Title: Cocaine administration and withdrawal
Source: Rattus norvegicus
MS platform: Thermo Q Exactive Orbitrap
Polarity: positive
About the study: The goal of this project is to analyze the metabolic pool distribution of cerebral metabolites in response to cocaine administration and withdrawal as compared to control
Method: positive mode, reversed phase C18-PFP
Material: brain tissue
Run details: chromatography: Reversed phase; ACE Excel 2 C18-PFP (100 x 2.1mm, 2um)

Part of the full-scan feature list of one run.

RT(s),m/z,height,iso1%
194,853.9,8.9e4,-
194,712.8,5.2e4,-
194,726.3,5.2e4,-
194,232.1,4.3e4,-
194,912.2,3.6e4,-
194,874.2,3.4e4,-
194,174.1,1.2e5,-
194,947.4,7.7e4,44
194,588.1,7.2e4,-
194,583.2,6.4e4,31
194,881.8,4.2e4,-
194,915.1,4.0e4,58
194,828.8,3.9e4,-
194,191.0,3.8e4,-
194,911.4,3.8e4,-
194,219.0,3.7e4,-
194,728.9,3.6e4,-
194,704.9,3.5e4,-
194,362.2,3.4e4,-
194,361.2,3.3e4,-
194,768.7,3.3e4,-
194,159.2,9.4e4,-
194,890.8,4.4e4,-
194,762.3,4.2e4,-
194,776.1,3.6e4,-
194,583.8,3.6e4,-
194,582.1,3.4e4,-
194,604.4,3.4e4,-
194,95.3,3.4e4,-
194,874.8,3.2e4,-
195,698.0,6.2e4,44
195,770.0,3.4e4,-
195,599.3,1.4e5,-
195,600.0,5.1e4,-
195,706.0,4.9e4,-
195,809.3,4.8e4,-
195,495.2,4.7e4,-
195,496.2,4.2e4,38
195,104.2,4.0e4,-
195,685.0,3.3e4,-
195,940.6,3.3e4,-
196,893.1,1.0e5,-
196,729.3,4.0e4,60
196,969.0,3.8e4,64
196,672.1,3.7e4,-
196,250.2,3.4e4,-
196,808.8,3.3e4,-
196,923.6,3.2e4,-
196,897.8,5.4e4,-
196,89.2,4.3e4,-
196,727.0,3.9e4,-
196,749.8,3.4e4,-
196,607.2,3.2e4,36
196,892.6,1.1e5,-
196,315.2,7.1e4,-
196,638.2,5.0e4,48
196,791.3,3.6e4,-
196,316.2,3.1e4,-
197,995.0,1.3e5,24
197,263.3,4.1e4,-
197,688.5,3.9e4,-
197,715.1,3.9e4,-
197,177.1,3.6e4,-
197,860.7,7.4e4,-
197,689.0,5.1e4,-
197,840.9,4.8e4,-
197,754.1,4.1e4,-
197,840.2,3.9e4,-
198,903.8,5.4e4,-
198,888.3,3.8e4,-
198,889.1,3.5e4,-
198,666.7,3.2e4,-
198,184.1,9.8e4,-
198,207.0,4.5e4,-
198,299.1,4.4e4,-
198,901.1,6.8e4,-
198,248.1,5.5e4,-
198,871.4,3.3e4,-
198,247.3,3.2e4,-
199,731.0,6.8e4,-
199,743.8,6.2e4,-
199,763.9,3.8e4,-
199,291.3,3.4e4,-
199,866.7,3.2e4,-
199,303.3,4.9e4,-
199,275.2,4.1e4,-
199,798.3,4.0e4,-
199,767.6,3.7e4,-
200,262.1,1.0e5,-
200,218.2,6.5e4,-
200,918.3,9.7e4,-
200,753.6,6.9e4,-
200,913.6,4.6e4,-
200,832.4,3.9e4,-
200,462.4,3.6e4,-
200,881.0,3.2e4,-
200,769.7,5.4e4,-
200,463.5,3.3e4,-
201,782.2,1.1e5,64
201,783.0,1.0e5,32
201,768.9,5.7e4,-
201,754.2,5.5e4,-
201,278.1,5.3e4,-
201,913.9,5.0e4,-
201,175.1,3.6e4,-
201,150.3,1.4e5,-
201,197.1,9.6e4,-
201,214.0,7.3e4,-
201,350.2,4.1e4,-
201,761.9,3.5e4,-
201,123.1,3.1e4,-
202,925.2,9.9e4,-
202,846.5,6.6e4,-
202,924.4,6.3e4,-
202,280.2,4.7e4,-
202,897.0,3.5e4,-
202,813.4,3.4e4,81
202,594.3,3.8e4,29
202,702.7,3.6e4,-
202,707.2,3.2e4,-
203,343.1,4.4e4,37
203,317.2,3.4e4,-
203,645.0,5.1e4,-
203,794.6,5.1e4,-
203,378.2,3.5e4,-
203,948.4,1.3e5,53
203,895.9,8.2e4,-
203,859.8,4.9e4,69
203,645.8,3.5e4,-
203,777.9,3.4e4,-
203,803.6,3.1e4,-
204,791.6,4.3e4,-
204,874.6,3.2e4,-
204,656.7,3.2e4,-
205,759.9,1.3e5,36
205,292.3,3.7e4,-
205,897.7,3.4e4,-
205,837.4,3.3e4,-
205,184.1,8.8e4,-
205,790.9,6.0e4,-
205,244.1,5.0e4,-
205,982.8,4.9e4,-
205,331.0,3.9e4,-
205,739.9,3.4e4,-
205,828.9,3.3e4,-
205,818.2,9.2e4,31
205,870.7,4.7e4,-
205,144.3,3.9e4,-
205,826.0,3.4e4,-
206,372.3,5.2e4,-
206,995.6,3.7e4,61
206,355.2,3.6e4,-
206,473.9,3.2e4,-
206,221.0,9.2e4,-
206,377.2,6.9e4,-
206,992.1,4.0e4,-
207,475.4,1.2e5,32
207,469.2,8.1e4,-
207,729.8,3.7e4,-
208,208.2,5.6e4,-
208,887.0,4.3e4,52
208,258.1,3.4e4,-
208,870.3,7.5e4,-
208,729.4,5.3e4,-
208,726.3,4.1e4,-
208,912.9,3.5e4,-
208,935.1,3.2e4,-
209,652.3,1.2e5,31
209,732.4,5.3e4,-
209,749.0,4.2e4,-
209,130.2,1.3e5,-
209,658.5,9.2e4,-
209,309.9,6.0e4,-
209,657.5,4.9e4,-
209,762.3,3.2e4,-
210,448.2,1.2e5,-
210,449.9,1.1e5,31
210,446.9,9.8e4,-
210,425.2,6.5e4,-
210,602.1,5.7e4,-
210,426.2,4.3e4,-
210,907.6,4.2e4,-
210,885.4,4.1e4,-
210,314.1,3.8e4,-
210,647.2,3.7e4,-
210,428.2,3.4e4,-
210,345.9,3.3e4,-
210,771.6,3.1e4,-
210,271.1,1.1e5,-
210,725.5,1.0e5,70
210,152.2,9.1e4,-
210,202.1,9.0e4,-
210,313.1,8.2e4,-
210,312.0,8.1e4,-
210,605.8,7.5e4,-
210,579.1,7.4e4,-
210,415.2,6.8e4,-
210,754.7,6.4e4,-
210,580.0,5.8e4,-
210,241.1,5.7e4,-
210,940.8,5.3e4,-
210,830.9,5.1e4,-
210,298.0,5.0e4,-
210,924.9,4.7e4,-
210,861.3,4.5e4,72
210,688.0,4.4e4,-
210,758.9,4.2e4,-
210,783.1,4.1e4,-
210,611.7,4.1e4,-
210,581.0,4.0e4,-
210,917.1,3.9e4,-
210,741.5,3.8e4,-
210,860.3,3.8e4,-
210,256.1,3.6e4,-
210,272.0,3.5e4,-
210,316.0,3.4e4,-
210,862.9,3.4e4,-
210,563.1,3.2e4,-
210,884.8,1.4e5,-
210,136.2,9.8e4,-
210,683.7,9.7e4,-
210,376.4,9.2e4,-
210,602.9,9.1e4,-
210,607.0,9.0e4,54
210,775.8,9.0e4,-
210,773.3,6.8e4,-
210,592.6,6.1e4,-
210,759.7,5.7e4,-
210,255.1,5.3e4,-
210,890.5,4.4e4,-
210,763.6,4.2e4,-
210,375.4,4.0e4,-
210,616.2,3.7e4,-
210,296.9,3.6e4,-
210,396.4,3.6e4,-
210,880.7,3.5e4,-
210,591.8,3.4e4,-
211,594.0,1.5e5,-
211,238.1,1.4e5,-
211,448.0,1.2e5,-
211,709.2,1.0e5,-
211,250.1,6.9e4,-
211,423.2,6.8e4,-
211,315.0,6.5e4,-
211,785.1,6.5e4,34
211,359.5,6.4e4,-
211,881.5,6.1e4,-
211,445.0,5.6e4,-
211,427.2,5.3e4,-
211,424.2,5.2e4,-
211,269.2,5.2e4,-
211,719.7,5.2e4,35
211,436.9,5.2e4,-
211,240.3,4.7e4,-
211,746.1,4.5e4,-
211,468.3,4.3e4,-
211,918.3,3.9e4,-
211,609.9,3.4e4,-
211,439.5,3.2e4,-
211,179.4,1.4e5,-
211,445.9,9.9e4,-
211,784.5,4.9e4,-
211,682.4,4.8e4,-
211,89.3,4.7e4,-
211,444.7,4.6e4,-
211,845.0,4.3e4,-
211,239.2,4.2e4,-
211,735.8,4.1e4,-
211,434.3,4.1e4,-
212,588.4,8.4e4,25
212,117.2,5.4e4,-
212,330.0,5.1e4,-
212,289.1,4.6e4,-
212,350.2,4.3e4,-
212,906.9,4.1e4,-
212,809.5,3.9e4,-
212,610.8,3.6e4,-
212,588.6,9.2e4,22
212,214.0,7.0e4,-
212,260.1,5.8e4,-
212,218.1,8.8e4,-
212,141.2,5.0e4,-
212,921.9,4.5e4,-
212,700.5,4.1e4,-
212,140.2,3.5e4,-
212,99.2,3.4e4,-
213,859.1,4.3e4,-
213,686.3,3.5e4,-
213,340.2,3.1e4,-
213,348.8,7.5e4,24
213,631.0,4.5e4,65
213,970.8,3.3e4,-
214,696.3,8.4e4,36
214,329.4,4.5e4,-
214,971.3,4.3e4,-
214,416.4,5.5e4,27
214,970.3,4.2e4,-
214,399.2,3.7e4,-
214,824.4,5.2e4,38
214,95.3,4.4e4,-
214,687.4,3.4e4,-
215,824.8,6.6e4,-
215,261.2,3.3e4,-
215,621.2,4.8e4,50
215,208.1,4.0e4,-
215,713.8,3.8e4,-
215,714.4,3.2e4,37
216,835.2,4.1e4,-
216,209.1,3.7e4,-
216,810.6,3.4e4,63
216,372.2,5.9e4,-
216,981.1,4.2e4,-
216,811.1,3.7e4,-
216,207.0,3.5e4,-
216,204.2,1.5e5,-
216,764.5,1.1e5,-
216,343.2,6.9e4,-
216,306.2,5.1e4,-
216,224.1,4.5e4,-
216,371.1,4.4e4,-
216,342.5,4.2e4,-
216,344.2,3.4e4,-
217,807.0,6.3e4,74
217,895.2,5.4e4,-
217,304.2,5.1e4,34
217,370.8,1.0e5,-
217,379.9,9.8e4,-
217,740.5,6.1e4,60
217,381.7,4.4e4,-
217,832.1,4.3e4,-
217,760.3,4.2e4,-
217,362.3,3.3e4,-
218,688.3,4.5e4,-
218,690.9,4.1e4,-
218,898.7,3.3e4,76
218,853.2,1.3e5,27
218,913.7,1.1e5,-
218,745.6,1.1e5,27
218,920.8,8.5e4,27
218,905.3,8.1e4,47
218,897.0,6.7e4,-
218,868.7,5.9e4,39
218,377.3,5.0e4,-
218,924.4,4.1e4,48
218,923.5,3.9e4,-
218,861.4,3.7e4,-
218,916.3,3.6e4,84
218,421.3,3.5e4,-
218,973.8,3.2e4,-
219,813.1,1.4e5,-
219,891.9,6.5e4,-
219,688.9,5.4e4,-
219,862.0,4.4e4,-
219,824.0,4.1e4,45
219,891.6,5.1e4,88
219,897.3,4.0e4,-
219,518.5,3.7e4,-
219,817.5,1.1e5,-
219,813.8,5.8e4,-
219,394.3,5.5e4,-
219,790.4,3.2e4,62
220,818.2,1.4e5,25
220,855.2,3.1e4,-
220,235.1,3.5e4,-
221,730.6,3.4e4,-
221,402.0,1.4e5,-
221,352.3,9.5e4,26
221,392.8,9.4e4,-
221,938.6,6.9e4,45
221,460.3,5.2e4,-
221,784.4,5.2e4,65
221,797.5,5.0e4,-
221,704.0,5.0e4,-
221,403.9,4.0e4,-
221,346.2,3.9e4,-
221,952.7,3.8e4,-
221,461.1,3.7e4,-
221,384.2,3.5e4,-
221,835.0,7.5e4,-
221,805.8,4.6e4,-
221,540.7,4.6e4,-
221,704.7,3.2e4,47
222,721.8,4.3e4,-
222,540.3,3.5e4,-
222,902.3,9.9e4,30
222,904.2,3.6e4,-
223,909.6,3.8e4,-
224,298.1,1.3e5,-
224,395.4,8.2e4,41
224,401.4,7.1e4,-
224,482.5,5.9e4,-
224,312.9,5.7e4,-
224,562.7,5.1e4,-
224,416.9,4.7e4,44
224,373.1,3.2e4,-
224,423.9,1.1e5,21
224,415.0,1.0e5,-
224,359.2,9.8e4,-
224,416.0,9.5e4,-
224,429.9,9.1e4,-
